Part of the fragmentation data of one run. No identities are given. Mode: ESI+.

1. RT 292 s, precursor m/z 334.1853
97.0951 32
101.0690 27
149.0779 17
157.1402 13
169.1226 25
171.1687 10
274.1372 10
299.2787 13
316.2667 48
317.1429 100

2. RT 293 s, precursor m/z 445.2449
382.3654 10
385.1863 13
387.2679 15
399.2828 14
409.2613 19
426.4122 13
427.2956 100
428.2741 69
429.0929 35
436.8601 20

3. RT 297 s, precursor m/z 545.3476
415.2455 46
447.2231 12
457.3375 12
469.3542 14
471.2580 13
485.2646 24
487.4471 17
510.3155 32
527.2783 100
528.2911 65

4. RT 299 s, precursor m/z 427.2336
185.1592 29
269.1893 21
295.1768 21
297.1466 42
315.3678 61
367.3278 34
381.3129 38
391.3891 28
409.3354 100
410.3907 27

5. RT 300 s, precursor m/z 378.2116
97.1091 45
99.0734 82
111.0781 31
115.0904 40
123.0906 44
141.1134 37
142.1283 30
248.0868 35
360.2668 100
361.2326 57

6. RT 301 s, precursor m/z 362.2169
97.1185 15
111.1323 12
113.1296 15
123.0306 9
157.1733 10
181.2177 8
295.3176 8
302.2192 8
344.2515 30
345.2333 100

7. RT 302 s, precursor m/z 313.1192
83.0490 49
175.0558 24
185.0508 7
207.1950 6
225.2861 13
253.1504 11
257.0550 100
267.1531 14
277.2035 11
295.1563 61

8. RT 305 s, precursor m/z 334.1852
97.1202 31
101.0618 26
109.0730 25
113.0912 38
115.1529 27
149.0140 22
169.1489 22
171.0561 34
316.1674 94
317.1742 100

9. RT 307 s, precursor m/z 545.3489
245.1636 12
355.2274 12
415.2997 24
447.3202 23
471.3627 10
485.3529 27
487.2952 13
509.4797 18
527.4579 100
528.4460 54

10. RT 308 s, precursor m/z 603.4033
545.3066 100
585.3671 32
586.4038 21

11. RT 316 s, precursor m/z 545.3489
341.3525 26
412.3438 22
415.3089 21
485.3384 33
489.1462 21
499.4744 47
501.4998 38
510.3527 45
527.3113 100
528.4246 48

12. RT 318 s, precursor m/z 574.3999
369.1463 9
401.2689 9
497.3171 9
514.2864 8
539.3279 46
555.5215 19
556.4117 57
557.3379 100
565.0679 44
565.9460 12

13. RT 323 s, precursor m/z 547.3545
311.2913 15
362.2055 28
417.2811 19
431.3532 15
487.3253 33
512.3444 14
528.5076 14
529.4830 100
530.4202 34
547.3571 85

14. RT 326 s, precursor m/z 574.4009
341.6922 9
401.1071 8
487.4376 13
488.3347 9
497.3967 12
511.3408 8
539.3887 32
555.3044 9
556.4309 78
557.3376 100

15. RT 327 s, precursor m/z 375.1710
263.0469 47
319.1093 100
375.1723 61

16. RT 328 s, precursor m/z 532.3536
431.2593 25
487.2856 100
487.9599 3
515.3223 4

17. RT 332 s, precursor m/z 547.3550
311.3089 15
459.4402 14
485.2743 13
487.3713 43
488.4286 13
501.4193 22
503.4178 13
511.2935 14
529.3997 100
530.4128 45

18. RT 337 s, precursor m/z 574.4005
227.2743 9
444.3289 11
487.3083 11
488.3142 13
511.2409 16
521.4260 13
538.3876 10
539.3881 77
556.3730 64
557.3245 100

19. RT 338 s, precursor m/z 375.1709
263.0469 46
319.1094 100
375.1723 62

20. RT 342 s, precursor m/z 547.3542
311.2632 13
417.2133 20
485.4038 14
487.3708 34
488.3500 17
489.2217 19
512.2717 14
528.3940 13
529.3524 100
530.2984 71

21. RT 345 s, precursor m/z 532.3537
431.1989 24
487.2708 100
487.8788 2
497.2527 2
515.2913 4

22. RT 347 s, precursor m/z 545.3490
257.9550 15
325.2668 25
377.2316 19
394.3596 18
466.5724 15
499.6506 16
510.3973 25
526.1924 24
527.4638 100
528.6187 42

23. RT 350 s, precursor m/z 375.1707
263.0468 28
319.1093 98
375.1721 100

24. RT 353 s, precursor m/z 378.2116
97.0681 35
99.0605 45
113.0800 28
115.1358 47
123.0861 40
157.0929 35
248.1205 29
322.2699 30
360.2735 100
361.1700 32

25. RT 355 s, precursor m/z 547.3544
417.2475 18
475.4271 10
485.4111 12
487.2061 39
489.3369 11
528.6899 21
529.3781 100
530.3912 49
538.1871 67
539.1204 15

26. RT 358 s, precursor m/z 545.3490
283.1436 42
291.1959 38
311.2605 37
359.1173 33
369.3503 42
469.8553 43
502.9675 28
510.4851 93
514.9605 30
527.4678 100

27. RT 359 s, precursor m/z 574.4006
123.0774 14
444.3443 13
488.2398 18
497.3387 15
514.4677 15
538.2554 16
539.4222 54
555.4736 16
556.5128 80
557.3828 100

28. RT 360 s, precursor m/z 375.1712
263.0468 47
319.1092 100
375.1721 60

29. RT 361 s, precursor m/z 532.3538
431.2220 24
487.2940 100
487.9734 3
515.3625 7

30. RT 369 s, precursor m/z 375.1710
263.0469 46
319.1094 100
375.1723 59

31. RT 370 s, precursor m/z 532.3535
319.1082 4
375.1719 100
431.2344 83
487.2969 31
532.3564 5

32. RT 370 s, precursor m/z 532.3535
431.2665 27
486.7191 8
487.3276 100
487.9397 3

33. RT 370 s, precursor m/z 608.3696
215.1707 10
248.2451 12
478.3499 13
550.3246 13
552.3747 10
555.8601 10
573.4694 20
589.6658 13
590.5485 61
591.4529 100

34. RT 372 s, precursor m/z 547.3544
433.3057 16
459.3989 20
487.3047 57
488.3900 40
501.3623 23
511.5253 19
528.7906 28
529.4225 100
530.4171 77
538.7993 16

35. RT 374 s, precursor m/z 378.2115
97.0952 46
99.0790 63
101.1224 37
113.1283 31
123.1065 35
141.1200 38
248.1713 61
322.1598 45
360.2468 100
361.2007 58

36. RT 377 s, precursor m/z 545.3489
181.1297 27
261.2988 22
282.2969 22
359.2449 23
371.1794 24
485.4339 29
487.3472 26
527.1439 100
528.4232 66
537.2340 39

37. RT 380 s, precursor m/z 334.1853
97.1102 36
100.8972 25
113.1504 27
157.1607 21
167.0996 18
169.2201 37
171.1426 30
288.1997 17
316.2090 100
317.1775 87

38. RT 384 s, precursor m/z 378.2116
97.0931 40
99.0375 51
111.1178 41
113.0719 44
115.1197 70
123.1492 36
157.1304 57
248.2162 48
360.3007 100
361.2657 55

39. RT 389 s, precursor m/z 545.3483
415.2379 3
485.3054 19
487.2740 5
489.2182 3
509.3653 4
510.3246 5
526.4318 3
527.4205 31
528.3871 100
536.2734 4

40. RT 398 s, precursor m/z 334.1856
101.0802 28
109.0636 19
111.0449 20
113.0812 19
115.1496 19
167.0833 21
169.1216 23
171.1561 21
316.2272 86
317.2474 100

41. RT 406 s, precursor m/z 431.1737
215.0790 12
241.1996 13
271.1920 34
279.0972 17
319.1113 16
335.1445 92
353.2780 5
375.1082 100
413.3002 14
414.3097 6

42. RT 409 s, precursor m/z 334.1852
99.0854 16
101.1390 38
115.1177 18
123.1618 16
157.1393 17
169.1373 26
171.1942 32
298.3201 15
316.3470 100
317.1862 89

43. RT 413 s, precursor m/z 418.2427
331.3157 17
359.2371 12
361.2664 10
363.1847 91
373.3963 10
383.3795 18
400.3426 7
401.3062 100
402.2469 17
410.8229 18

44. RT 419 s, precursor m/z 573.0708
327.2547 15
443.2653 20
513.2617 18
517.0591 36
537.4272 13
538.4142 10
554.5241 28
555.4511 100
556.3590 19
564.2670 12

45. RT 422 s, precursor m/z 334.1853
119.0855 100
120.0888 71
121.0925 4
212.2373 25
213.2408 44
214.2436 3

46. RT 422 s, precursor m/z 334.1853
97.1069 15
119.1440 57
120.1393 44
157.0628 23
169.1646 29
213.2549 100
288.3053 15
306.2574 15
316.1793 57
317.2289 68

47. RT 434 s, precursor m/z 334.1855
101.0876 14
119.0250 85
120.1293 54
123.0497 15
169.1329 14
212.2096 58
213.2332 100
299.2356 14
316.1587 73
317.1895 94

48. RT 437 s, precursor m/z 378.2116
97.1211 36
99.0644 52
101.1172 23
111.1253 24
115.0866 34
141.1355 23
157.0335 27
359.2820 27
360.2770 100
361.2208 51

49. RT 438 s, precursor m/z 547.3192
184.0617 13
417.3117 15
459.4268 17
485.4213 9
487.4563 18
511.3610 10
512.2935 9
528.5899 30
529.4359 100
530.3595 39

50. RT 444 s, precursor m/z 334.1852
119.0855 100
120.0888 70
121.0920 4
212.2372 17
213.2407 31
215.2564 5

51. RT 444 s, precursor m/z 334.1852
119.0966 100
120.1184 85
121.1452 9
149.1554 9
157.1267 9
169.1517 8
215.2284 43
299.2880 8
316.2157 59
317.2146 48

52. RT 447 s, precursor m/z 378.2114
97.0945 65
99.1274 68
113.0952 45
123.1578 48
141.1133 53
157.1753 60
248.2749 62
359.4401 35
360.3138 100
361.2624 77

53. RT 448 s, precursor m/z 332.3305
119.0719 93
212.2280 100
214.2737 33
297.2224 3
314.3849 4
315.2198 12

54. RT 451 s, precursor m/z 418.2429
123.1324 14
331.3734 13
359.1822 14
361.2656 10
363.2178 41
383.3518 14
387.2957 35
400.6508 9
401.3831 100
402.3091 20

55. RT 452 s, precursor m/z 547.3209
184.0305 53
185.0974 7
417.3390 10
459.2383 10
487.4003 13
489.3505 7
511.4483 7
528.4370 41
529.4232 100
530.3521 33

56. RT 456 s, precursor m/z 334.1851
99.0664 28
101.0809 24
109.0626 21
113.1206 25
119.1522 21
149.1643 21
169.1504 21
171.1344 20
316.1504 100
317.1921 84

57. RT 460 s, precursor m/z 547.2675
184.1230 10
417.4066 9
441.5094 10
471.4560 17
487.3090 14
491.1699 15
511.4027 9
528.4604 40
529.4130 100
530.4730 27

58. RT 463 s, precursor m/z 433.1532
215.1591 8
223.1626 8
245.1137 8
271.2852 9
279.1090 24
321.0540 24
335.2060 76
377.1370 100
415.3184 2

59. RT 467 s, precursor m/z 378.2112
99.0395 47
111.1180 31
113.0088 29
115.0976 37
123.1312 26
248.1800 36
321.1092 31
322.0170 100
360.2358 97
361.1631 62

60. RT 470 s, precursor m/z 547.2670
417.2716 13
459.4089 8
485.3824 6
487.3961 15
489.3974 8
501.4761 7
511.5398 8
528.5479 24
529.4231 100
530.4598 39

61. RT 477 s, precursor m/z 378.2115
97.1316 33
99.0927 53
101.1137 26
111.1074 29
113.0936 37
115.0949 35
157.1820 32
248.1758 45
360.2865 100
361.2424 76

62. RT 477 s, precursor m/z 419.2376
123.0711 6
275.2052 6
331.2265 6
359.2248 16
361.2191 7
363.1534 23
373.4156 6
383.3098 9
401.3374 100
402.2867 20

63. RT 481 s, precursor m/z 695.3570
635.4973 6
637.4685 13
638.4225 5
656.7313 13
657.5327 10
658.5896 6
659.4698 10
677.6465 5
686.6953 100
687.3757 19

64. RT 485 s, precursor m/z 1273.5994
337.0261 3
393.0856 8
466.8983 2
525.1805 32
581.2429 100
637.3062 26
656.8140 3
670.8691 2
768.0579 3
1210.9349 2

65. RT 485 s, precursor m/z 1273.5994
525.1902 13
581.2866 40
637.3273 100
637.9529 3

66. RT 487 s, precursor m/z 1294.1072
974.8970 52
975.6372 100
976.5425 18

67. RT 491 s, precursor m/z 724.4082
479.3245 26
594.4695 26
638.4343 100
663.6832 33
664.5267 44
689.6488 31
705.7938 46
706.9589 29
707.6417 67
716.1384 32

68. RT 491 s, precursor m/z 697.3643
567.3973 9
637.3284 100
638.4398 11
639.5661 6
659.3697 31
660.2883 6
678.8688 7
679.4865 17
680.4471 11
688.5910 6

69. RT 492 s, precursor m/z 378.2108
97.1282 36
99.1343 49
113.0478 29
115.0939 35
123.1389 26
157.0836 45
195.2470 23
248.1276 41
360.3694 100
361.1644 58

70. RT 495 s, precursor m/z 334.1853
97.1326 26
101.0831 32
113.0664 23
115.1022 21
157.1370 21
169.1959 37
171.0585 35
299.1599 17
316.2521 96
317.1608 100

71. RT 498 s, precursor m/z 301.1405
201.1421 13
213.1309 28
241.2601 15
243.2702 15
245.2729 13
255.2556 20
259.1238 17
283.2549 100
284.2104 39
301.1437 66

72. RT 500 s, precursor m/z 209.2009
109.1016 3
139.1844 4
149.0449 98
151.1295 7
153.1778 4
166.1699 3
167.1482 53
182.2003 8
190.1811 4
191.0745 100

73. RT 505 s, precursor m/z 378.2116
97.1359 35
99.0914 58
115.0552 50
123.1520 44
141.1751 35
157.0801 39
195.1416 27
248.1844 37
360.3301 100
361.1698 69

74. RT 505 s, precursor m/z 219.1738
121.1566 13
123.0305 10
135.1305 16
159.0145 61
161.1165 37
173.2074 21
175.1760 11
177.9472 7
191.2165 51
201.1293 100

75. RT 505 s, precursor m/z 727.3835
123.0415 25
137.0573 10
181.0832 11
184.0724 7
195.0990 7
237.1086 10
267.1200 9
369.1825 14
613.2666 38
669.3307 100

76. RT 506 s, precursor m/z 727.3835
425.4382 4
481.3298 3
483.2781 4
597.4365 11
639.4420 5
653.4142 5
667.4610 7
669.3907 100
709.5814 9
710.5591 4

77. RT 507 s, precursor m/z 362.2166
99.0439 5
119.0854 100
120.0887 61
121.0924 3
240.2684 25
241.2720 49
242.2741 3

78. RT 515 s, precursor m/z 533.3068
403.2746 21
445.3973 14
473.2093 30
475.1580 18
487.4157 10
497.4363 14
514.4572 10
515.4254 100
516.4088 21
524.8267 37

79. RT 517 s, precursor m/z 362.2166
99.1292 22
111.1117 9
113.0724 18
115.1311 11
123.1268 8
137.1415 12
157.0936 15
327.2571 12
344.3036 28
345.1984 100

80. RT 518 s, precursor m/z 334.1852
97.0693 39
99.0745 29
101.0862 29
113.0385 40
123.1436 23
157.1248 25
169.1258 27
171.1446 23
316.1553 87
317.1396 100

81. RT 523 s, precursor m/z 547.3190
311.1362 13
417.2663 20
459.3752 17
487.3315 20
489.4234 18
511.3029 12
512.3141 11
528.6060 15
529.3939 100
530.3310 62

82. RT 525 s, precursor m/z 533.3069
97.0647 83
99.0439 69
113.0594 68
123.0418 100
123.0809 73
133.0859 93
137.0580 61
255.1219 76
445.4064 73
515.4105 86

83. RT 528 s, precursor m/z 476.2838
347.2781 10
389.1188 9
417.2647 18
419.3175 12
421.3025 7
431.3556 8
441.4196 9
442.3360 7
459.3581 100
460.3110 36

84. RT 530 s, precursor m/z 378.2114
99.1182 85
111.1403 36
113.1317 26
115.0870 56
123.1137 33
141.1163 38
157.1437 39
248.1724 60
360.3166 100
361.2813 77

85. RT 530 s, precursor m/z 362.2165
119.0852 100
120.0845 55
344.3694 5
345.2757 16

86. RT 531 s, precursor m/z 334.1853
99.0795 28
101.1127 27
109.1403 22
113.0627 20
115.0447 37
149.1688 22
157.1243 23
169.1266 27
316.3300 64
317.2910 100

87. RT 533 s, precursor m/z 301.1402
123.1395 12
183.1394 12
213.0742 14
240.2147 26
241.1511 29
245.1757 14
255.1938 19
265.3058 17
283.2740 100
284.2386 18

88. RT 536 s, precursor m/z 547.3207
417.3496 15
459.4211 9
487.2669 100
488.3057 36
489.3026 10
503.2392 5
511.4473 6
512.3324 6
529.2996 68
530.3909 29

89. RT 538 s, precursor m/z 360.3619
91.1008 2
119.0663 46
240.2666 64
242.2861 17
342.3035 2
343.2608 4
360.3665 100

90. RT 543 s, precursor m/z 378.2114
97.0863 38
99.1200 54
101.1023 37
111.0226 40
113.1022 43
115.1009 49
157.1227 57
248.1375 48
360.2450 100
361.2711 94

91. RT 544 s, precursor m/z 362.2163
97.0764 16
99.1272 23
101.0667 13
157.1112 15
181.2302 8
215.1726 9
327.1553 12
343.6904 12
344.3673 26
345.1845 100

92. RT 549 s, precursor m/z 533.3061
403.2672 16
445.4337 23
473.3103 20
475.3044 9
487.3933 8
497.3651 12
498.2872 10
515.3051 100
516.2853 19
524.8782 23

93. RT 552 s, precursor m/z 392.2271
97.0451 16
99.0500 20
113.1332 31
262.1353 17
279.1734 18
332.2948 19
357.2859 20
373.3450 27
374.2845 84
375.2335 100

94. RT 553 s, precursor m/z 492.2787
113.0471 15
123.1212 14
157.0525 19
362.3179 43
432.1247 31
456.4028 13
457.3073 21
473.4037 44
474.4402 100
475.3032 55

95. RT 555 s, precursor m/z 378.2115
101.1404 30
111.0493 23
113.0666 43
115.1043 51
141.0733 28
157.0931 53
248.2173 49
343.1304 21
360.2710 100
361.2478 71

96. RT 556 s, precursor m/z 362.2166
97.0252 19
99.1341 24
111.0687 10
113.0472 11
115.1392 11
123.0720 9
157.1348 14
327.1288 12
344.3726 39
345.3146 100

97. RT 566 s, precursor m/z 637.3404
165.0312 14
229.0992 2
239.0836 2
241.0627 8
297.1254 12
353.1880 100
469.1558 2
525.2198 26
581.2817 100
637.3420 97

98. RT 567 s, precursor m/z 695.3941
353.1875 18
525.2116 5
581.2794 35
637.3414 100
695.3950 13

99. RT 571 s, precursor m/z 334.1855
97.1203 30
101.1081 24
109.0894 20
149.1015 23
157.0309 25
169.1138 38
171.0846 33
299.1728 27
316.1503 100
317.1949 91

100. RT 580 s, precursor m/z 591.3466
309.3364 11
461.2374 24
503.4017 18
529.4794 13
531.2573 27
533.2843 15
556.4423 10
572.5326 9
573.4269 100
574.4107 38

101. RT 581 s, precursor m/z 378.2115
98.9912 75
111.0388 42
115.1438 62
123.1504 35
141.1010 43
157.1503 50
248.0827 58
343.2220 27
360.3095 100
361.2566 45

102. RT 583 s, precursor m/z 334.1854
98.9918 15
101.1261 18
113.1425 26
115.1563 30
155.1759 15
167.1502 19
169.0945 28
171.0488 31
316.3077 69
317.2075 100

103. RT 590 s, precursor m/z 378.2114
97.0347 35
99.1199 68
113.0858 38
115.0807 39
123.1060 28
157.1422 47
248.2585 28
359.3917 30
360.3698 100
361.3600 65

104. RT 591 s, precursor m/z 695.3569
509.4414 24
563.4876 22
565.3088 71
581.4656 25
607.4918 23
621.4273 27
635.4464 69
637.1991 51
677.3625 100
678.5092 37

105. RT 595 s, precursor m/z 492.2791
113.0159 19
123.0712 13
137.0845 12
362.2010 47
432.3355 23
457.3282 29
473.4094 39
474.4500 100
475.2954 53
483.8082 13

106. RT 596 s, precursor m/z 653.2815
329.1210 3
369.1912 11
385.1617 2
447.1901 3
541.2020 11
597.2665 100

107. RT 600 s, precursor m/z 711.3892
369.1827 100
447.1696 28
597.2764 3
621.3126 5
653.3372 11
711.3985 3

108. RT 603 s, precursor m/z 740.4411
122.0810 5
123.0801 5
133.0856 14
166.9488 5
184.0733 18
309.2769 12
369.1825 100
447.1697 36
597.2828 6
653.3330 8

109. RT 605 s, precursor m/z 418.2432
275.2719 7
331.3351 7
359.2018 14
363.1941 23
373.2633 13
375.0907 7
383.2914 12
391.3795 7
401.2739 100
402.2112 24

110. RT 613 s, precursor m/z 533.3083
403.3047 29
445.5129 11
473.2932 40
474.5728 11
475.3294 23
497.4808 16
498.3584 13
515.3488 100
516.3192 38
524.8734 43

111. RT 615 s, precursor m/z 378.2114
97.1196 45
99.0687 54
101.0981 29
113.0398 48
115.0728 52
123.1488 37
157.0532 30
248.1918 51
360.2988 100
361.2754 63

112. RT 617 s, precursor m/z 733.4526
417.3328 24
503.4605 20
603.3353 75
604.3754 25
673.6578 34
675.6258 21
698.4542 40
714.9999 21
715.6606 100
716.5884 75

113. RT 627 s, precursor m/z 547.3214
417.2660 24
459.3554 18
473.2977 12
487.2449 23
489.2939 20
511.3868 15
512.3432 13
528.6764 24
529.4257 100
530.4310 53

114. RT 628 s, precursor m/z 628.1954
223.1564 23
371.0654 54
445.1719 18
497.3179 17
498.3184 18
567.3354 19
593.3615 54
609.4404 31
610.4628 62
611.4836 100

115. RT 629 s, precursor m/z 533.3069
403.2502 16
445.2843 10
473.2308 28
475.3295 15
487.3532 12
497.3755 11
498.2839 10
515.3022 100
516.3593 27
524.8144 34

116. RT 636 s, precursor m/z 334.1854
99.1279 22
113.1152 17
157.0534 19
167.2114 20
169.0901 44
171.1418 33
274.2838 28
299.2104 18
316.2287 75
317.1864 100

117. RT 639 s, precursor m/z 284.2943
170.1308 6
200.1006 6
226.2190 5
238.2169 14
239.2226 7
248.2316 15
256.0733 7
266.1817 100
267.1866 59
284.2978 89

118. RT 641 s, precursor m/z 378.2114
97.1150 37
111.1032 27
113.0794 32
115.0548 50
123.1257 28
141.1409 33
248.1991 53
318.2570 22
360.3250 100
361.2879 65

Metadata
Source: Homo sapiens
MS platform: LTQ Orbitrap Velos
Run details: time: 0 h; material: hepatocarcinoma cell line cells; treatment: Ebola virus infection; extract: chloroform/methanol lipid phase (MPLEx); method: lipidomics LC-MS/MS positive mode, LTQ Orbitrap Velos
Title: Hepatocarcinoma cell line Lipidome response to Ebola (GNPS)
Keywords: omics, lipidomics, Ebola
